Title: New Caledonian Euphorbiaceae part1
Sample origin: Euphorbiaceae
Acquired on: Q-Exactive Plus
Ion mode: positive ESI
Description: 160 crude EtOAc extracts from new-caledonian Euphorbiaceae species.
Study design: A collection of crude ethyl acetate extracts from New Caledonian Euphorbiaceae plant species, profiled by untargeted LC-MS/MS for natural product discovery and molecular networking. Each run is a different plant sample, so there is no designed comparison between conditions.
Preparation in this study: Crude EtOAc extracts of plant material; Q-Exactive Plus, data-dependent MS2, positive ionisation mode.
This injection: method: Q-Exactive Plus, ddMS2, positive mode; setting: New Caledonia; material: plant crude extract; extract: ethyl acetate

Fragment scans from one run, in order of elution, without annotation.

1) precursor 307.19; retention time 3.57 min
55.0548 27
55.9350 26
57.0341 29
67.0548 44
69.0339 16
69.0704 19
72.9376 18
79.0545 31
81.0703 46
83.0860 24
90.9481 16
91.0546 18
93.0703 35
95.0859 36
97.1015 41
105.0701 19
107.0495 19
107.0858 25
109.0650 24
109.1013 32
119.0856 34
121.0647 52
123.0806 19
125.0960 25
131.0853 18
133.1009 18
135.0801 32
137.0961 18
145.1010 17
151.0753 100
159.0804 21
161.0958 19
163.0752 32
271.1695 18
289.1792 46
307.1895 20

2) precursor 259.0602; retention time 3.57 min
91.0543 1
119.0854 1
129.0695 1
133.0648 3
147.0802 2
161.0592 2
175.0751 5
185.0587 2
188.0463 2
201.0550 2
203.0701 35
204.0735 2
207.8751 2
213.0545 3
216.0415 3
217.0486 1
225.8857 1
229.0129 12
229.0469 2
230.0165 2
231.0650 18
232.0684 2
244.0364 60
245.0436 24
247.0596 2
257.0439 2
259.0598 100

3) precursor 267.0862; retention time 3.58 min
160.0519 3
188.0465 9
191.0342 6
205.0494 5
206.0572 19
216.0413 5
219.0285 29
220.0312 2
221.0440 7
223.0598 14
234.0524 4
237.0390 100
238.0427 8
245.0464 4
251.0541 6
252.0623 36
253.0658 3
267.0860 97

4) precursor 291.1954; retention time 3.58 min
55.0549 42
57.0342 21
67.0548 42
69.0704 26
79.0546 42
81.0703 81
83.0860 24
91.0546 33
93.0702 61
95.0494 24
95.0858 46
97.1014 35
105.0702 57
107.0858 53
109.0649 40
109.1013 40
117.0703 28
119.0856 85
121.0648 33
121.1012 37
123.0805 50
125.0961 23
131.0855 43
133.1010 49
135.0804 65
137.0960 37
145.1011 32
147.0802 43
149.0958 47
157.1008 25
159.1169 22
161.0959 56
163.1113 24
245.1899 31
273.1844 73
291.1949 100

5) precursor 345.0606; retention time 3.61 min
285.0388 11
286.0445 3
301.0339 4
312.0260 3
313.0339 100
314.0387 16
315.0129 11
329.0290 7
330.0366 94
331.0400 9
345.0601 79

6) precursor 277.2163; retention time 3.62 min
55.0184 13
55.0549 30
57.0705 11
67.0548 61
69.0705 30
71.0861 33
79.0547 57
81.0704 66
83.0861 23
91.0546 23
93.0702 100
95.0494 16
95.0859 62
97.0650 18
97.1014 15
99.0808 22
105.0701 29
107.0857 69
109.0649 15
109.1014 35
111.0807 21
119.0857 25
121.1012 52
123.0803 10
123.1168 10
133.1011 31
135.1167 52
145.1012 14
147.1169 24
149.1322 28
151.1118 15
161.1323 23
163.1112 14
165.1279 14
171.1165 10
277.2159 69

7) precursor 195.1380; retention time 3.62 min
55.0549 10
55.9350 8
61.0112 8
67.0548 53
69.0705 18
71.0495 10
79.0547 34
81.0341 17
81.0703 100
83.0495 13
83.0857 13
85.0651 9
90.9482 16
91.0545 32
93.0703 74
95.0859 47
97.0651 17
105.0703 10
107.0857 33
117.0700 18
118.9251 16
119.0857 11
121.0649 13
121.1012 17
131.0855 19
133.1012 45
135.0805 7
135.1167 71
136.9356 9
149.1324 30
151.1115 11
151.9588 8
159.1168 27
177.1272 21
185.0053 10
195.1380 27

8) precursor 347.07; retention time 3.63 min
109.0650 4
114.0913 2
285.0389 3
286.0427 13
287.0457 4
302.0375 2
313.0331 11
314.0375 100
315.0406 35
316.0151 12
316.0456 2
317.0186 4
330.0345 10
331.0402 94
332.0422 31
333.0441 2
347.0659 27

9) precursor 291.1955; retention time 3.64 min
55.0549 34
67.0548 53
69.0704 26
79.0547 37
81.0703 66
83.0858 23
91.0546 52
93.0703 65
95.0858 54
105.0701 68
107.0493 31
107.0857 71
109.0649 36
109.1015 25
117.0702 29
119.0856 76
121.0651 25
121.1013 35
123.0805 26
131.0856 61
133.1010 89
135.0803 84
143.0853 31
145.1010 54
147.0803 77
147.1168 33
149.0959 64
157.1012 38
159.1171 30
161.0959 84
163.1118 23
171.1169 31
175.1121 29
245.1900 66
273.1845 100
291.1941 51

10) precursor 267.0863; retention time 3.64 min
175.0390 5
188.0458 6
191.0341 5
205.0499 5
206.0569 15
216.0409 5
219.0287 28
221.0439 11
223.0599 15
227.0361 5
237.0391 100
238.0425 9
243.0313 7
245.0470 29
251.0544 4
252.0623 43
267.0862 97

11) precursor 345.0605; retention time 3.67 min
270.0140 2
285.0390 12
286.0104 2
286.0444 3
301.0344 3
312.0251 4
313.0338 100
314.0385 14
315.0131 11
329.0289 7
330.0365 97
331.0396 10
345.0600 76

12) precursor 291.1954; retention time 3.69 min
55.0549 27
67.0549 31
69.0703 22
79.0548 32
81.0704 45
91.0547 45
93.0703 45
95.0859 38
105.0701 48
107.0494 19
107.0859 42
109.1014 23
117.0703 23
119.0857 60
121.1014 26
123.0806 18
131.0853 48
133.1011 82
135.0806 57
137.0961 16
143.0854 20
145.1012 47
147.0804 52
147.1167 25
149.0960 51
157.1012 29
159.1169 25
161.0961 87
161.1325 20
163.1112 24
171.1169 19
175.1120 24
185.1323 20
245.1898 69
255.1730 21
273.1850 100

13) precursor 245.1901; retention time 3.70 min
55.0549 10
63.9992 7
67.0549 11
69.0704 8
79.0547 11
81.0704 11
83.0860 6
91.0547 14
93.0702 14
95.0859 14
97.1013 6
105.0701 25
107.0857 15
109.1015 12
117.0701 7
119.0856 61
121.1013 8
131.0856 10
133.0648 9
133.1012 44
135.1172 6
143.0854 15
145.1012 11
147.0805 8
147.1169 16
149.0961 9
157.1011 7
159.1170 9
161.0960 34
161.1323 6
163.1117 6
171.1170 7
175.1119 8
185.1325 9
227.1798 14
245.1899 100

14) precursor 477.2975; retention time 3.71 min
239.1041 6
447.2514 1
462.2740 31
463.2776 7
477.2976 100

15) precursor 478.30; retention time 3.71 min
239.1042 13
240.1076 3
447.2502 2
462.2740 54
463.2773 31
464.2798 4
478.3010 100

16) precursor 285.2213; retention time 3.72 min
81.0703 15
83.0860 10
93.0703 13
95.0858 29
105.0701 10
107.0858 17
109.1014 29
117.0701 13
119.0857 17
121.1013 21
131.0856 28
133.1010 16
135.1169 13
143.0852 20
145.1011 20
147.1165 14
157.1008 20
159.1167 20
161.1326 9
169.1011 10
171.1168 17
173.1322 14
183.1164 16
185.1328 14
187.1481 11
197.1323 14
199.1481 9
211.1478 18
213.1640 10
225.1637 15
227.1795 33
229.1586 18
239.1794 21
243.1728 11
267.2107 49
285.2209 100

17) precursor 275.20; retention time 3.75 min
55.0549 26
67.0548 35
69.0704 24
79.0546 23
81.0703 46
83.0858 20
91.0545 57
93.0702 39
95.0858 33
105.0700 87
107.0857 33
109.0650 9
109.1015 17
117.0700 17
119.0856 84
120.0890 19
121.1008 27
123.0805 9
131.0852 30
132.0889 10
133.1011 100
134.1040 15
135.0804 11
135.1171 10
145.1011 35
146.1047 10
147.1167 72
149.0963 19
159.1166 23
161.0959 11
161.1323 25
163.1117 11
173.1320 15
226.8934 11
257.1893 12
275.2003 94

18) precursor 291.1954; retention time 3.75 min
55.0549 40
57.0342 33
63.9084 36
67.0548 50
69.0705 39
79.0547 57
81.0703 84
83.0861 33
91.0545 45
93.0701 75
95.0497 29
95.0859 56
105.0701 57
107.0493 39
107.0857 77
109.0650 66
109.1016 33
117.0698 40
119.0857 81
121.0648 34
121.1011 46
123.0805 40
131.0853 57
133.1010 70
135.0804 100
137.0959 48
145.1011 70
147.0804 74
149.0960 81
157.1014 35
159.1167 31
161.0960 75
175.1112 33
245.1896 33
273.1846 65
291.1946 70

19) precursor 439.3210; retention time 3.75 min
67.0547 28
69.0703 34
81.0703 67
93.0703 31
95.0859 100
105.0702 40
107.0858 73
109.1014 55
119.0856 61
121.1012 87
123.1170 43
133.1009 91
135.1165 48
145.1009 47
147.1168 63
157.1013 28
159.1168 55
161.1323 67
165.1273 54
173.1323 69
175.1475 67
177.1275 30
185.1320 40
187.1482 68
189.1636 67
199.1481 35
201.1270 32
201.1639 60
203.1429 43
205.1585 36
213.1636 34
215.1431 32
215.1793 43
233.1529 70
421.3112 36
439.3250 40

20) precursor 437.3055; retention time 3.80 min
81.0703 23
83.0859 20
93.0702 27
95.0858 53
105.0702 19
107.0859 36
109.1014 44
114.0915 21
119.0857 48
121.1012 57
123.1169 20
133.1010 55
135.1163 37
145.1010 42
147.1166 32
149.1326 25
159.1169 68
161.1323 31
173.1323 49
175.1479 18
177.1271 89
187.1473 33
199.1119 22
201.1270 81
205.1224 100
215.1438 24
215.1789 92
217.1225 26
227.1421 36
231.1377 25
241.1585 30
253.1580 20
255.1741 21
267.1732 18
419.2939 20
437.3043 59

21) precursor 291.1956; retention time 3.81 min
55.0184 26
55.0548 42
57.0341 43
67.0548 57
69.0340 29
69.0704 37
79.0546 61
81.0703 81
83.0860 28
91.0545 40
93.0701 62
95.0494 26
95.0858 55
105.0700 59
107.0492 42
107.0858 53
109.0650 73
109.1013 34
117.0701 35
119.0855 70
121.0650 41
121.1012 37
123.0806 27
131.0853 66
133.1010 55
135.0803 100
143.0853 33
145.1008 66
147.0802 54
149.0959 84
157.1008 33
161.0959 86
171.1160 26
175.1118 27
273.1846 62
291.1946 79

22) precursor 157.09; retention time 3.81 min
53.9398 3
69.0704 2
73.0654 3
74.9380 21
78.9975 8
79.0547 11
81.0703 5
92.9484 7
97.0079 24
97.0651 5
106.9922 52
110.0715 2
111.0806 43
112.0841 2
115.9642 70
125.0026 81
125.0597 9
126.9555 6
133.9499 2
133.9745 15
139.0752 100
140.0786 6
144.9660 2

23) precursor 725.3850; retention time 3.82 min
239.1369 4
338.2054 20
382.1741 11
421.2418 7
428.1794 13
437.2737 14
481.2431 12
509.2379 5
520.3081 5
527.2478 77
527.3289 3
528.2484 11
580.3100 16
608.3026 7
625.3298 2
626.3152 100
627.3180 22
725.3842 38

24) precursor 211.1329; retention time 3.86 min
55.0549 21
57.0342 7
67.0548 20
69.0340 10
69.0705 13
71.0497 6
79.0547 24
81.0339 100
81.0703 33
83.0495 41
83.0860 36
91.0546 28
93.0702 18
95.0494 36
95.0858 16
97.0650 8
97.1015 13
105.0701 22
107.0492 8
107.0858 12
109.0650 8
109.1013 6
111.0807 10
119.0856 22
121.1010 10
129.0696 11
131.0855 13
133.0646 5
133.1009 15
147.0804 4
147.1166 18
149.0960 8
157.1011 18
175.1116 16
193.1219 17
211.1323 5

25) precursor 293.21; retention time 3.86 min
55.0549 25
67.0548 28
69.0705 16
79.0547 23
81.0704 41
83.0496 12
83.0860 26
91.0547 18
93.0703 30
95.0495 100
95.0859 31
97.1015 17
105.0701 21
107.0495 12
107.0858 34
109.0650 15
109.1014 17
111.0809 12
117.0701 11
119.0857 24
121.1014 19
123.0807 14
125.0963 15
131.0856 18
133.1012 20
135.0806 14
145.1012 21
147.0805 11
147.1166 14
149.0960 30
159.1168 12
163.1116 47
165.1278 15
223.1326 12
275.2003 19
293.2107 75

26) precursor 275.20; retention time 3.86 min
55.0549 23
67.0548 41
69.0704 30
79.0547 30
81.0704 50
83.0859 23
91.0546 59
93.0702 41
95.0859 39
97.1014 12
105.0701 77
107.0495 13
107.0857 40
109.0651 14
109.1014 15
117.0699 18
119.0856 79
120.0892 21
121.1012 22
131.0856 35
132.0884 14
133.1012 100
134.1047 18
135.0806 26
137.0597 20
145.1012 44
146.1045 14
147.0799 15
147.1167 74
149.0958 18
159.1171 22
161.0960 12
161.1328 15
173.1329 13
257.1903 12
275.2001 95

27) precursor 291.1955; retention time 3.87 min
55.0548 39
57.0341 23
67.0548 49
69.0705 30
79.0547 51
81.0703 79
83.0858 26
91.0545 46
93.0702 65
95.0858 44
105.0701 58
107.0492 23
107.0856 60
109.0649 31
109.1013 28
117.0699 31
119.0857 69
121.1012 35
123.0804 30
131.0856 51
133.1011 100
135.0803 84
143.0860 25
145.1013 52
147.0803 77
147.1167 34
149.0960 67
157.1011 32
159.1168 26
161.0960 74
163.1111 24
171.1168 23
175.1118 32
245.1895 71
273.1847 84
291.1948 37

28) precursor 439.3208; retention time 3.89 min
81.0703 23
83.0860 16
95.0859 50
105.0702 18
107.0857 36
109.1014 33
119.0856 41
121.1012 39
133.1010 45
135.1166 19
145.1011 40
147.1166 29
157.1010 18
159.1167 46
161.1321 19
171.1165 16
173.1324 34
175.1115 20
175.1476 30
177.1273 18
177.1636 37
187.1479 56
189.1280 17
189.1635 100
191.1422 19
199.1482 23
201.1279 39
201.1636 59
203.1431 22
205.1587 25
215.1429 33
215.1775 16
217.1580 19
233.1535 24
421.3092 17
439.3215 28

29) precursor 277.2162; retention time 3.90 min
55.0185 21
55.0549 23
67.0547 44
69.0705 28
71.0861 12
79.0547 51
81.0703 65
83.0859 33
85.0651 10
91.0545 24
93.0702 100
95.0859 59
97.0651 15
105.0702 30
107.0857 71
109.0650 14
109.1014 37
111.0806 45
119.0854 29
121.1012 85
123.1170 12
131.0855 15
133.1012 37
135.0802 10
135.1167 71
145.1009 12
147.1167 32
149.0958 10
149.1323 33
151.1115 12
157.1010 10
161.1325 19
163.1113 10
165.1274 9
259.2053 11
277.2157 36

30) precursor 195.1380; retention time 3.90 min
55.0549 14
55.9351 11
61.0113 10
67.0548 51
69.0704 17
71.0496 10
79.0547 34
81.0340 53
81.0703 100
83.0496 24
83.0860 10
90.9481 18
91.0547 32
93.0702 60
95.0496 10
95.0858 53
97.0651 19
105.0700 12
107.0493 9
107.0857 40
109.1014 8
117.0700 17
118.9247 19
121.0649 24
121.1014 14
131.0855 15
133.1010 36
135.0804 11
135.1167 58
136.9351 15
149.1320 23
159.1168 23
166.9957 8
177.1272 18
185.0051 12
195.1382 20
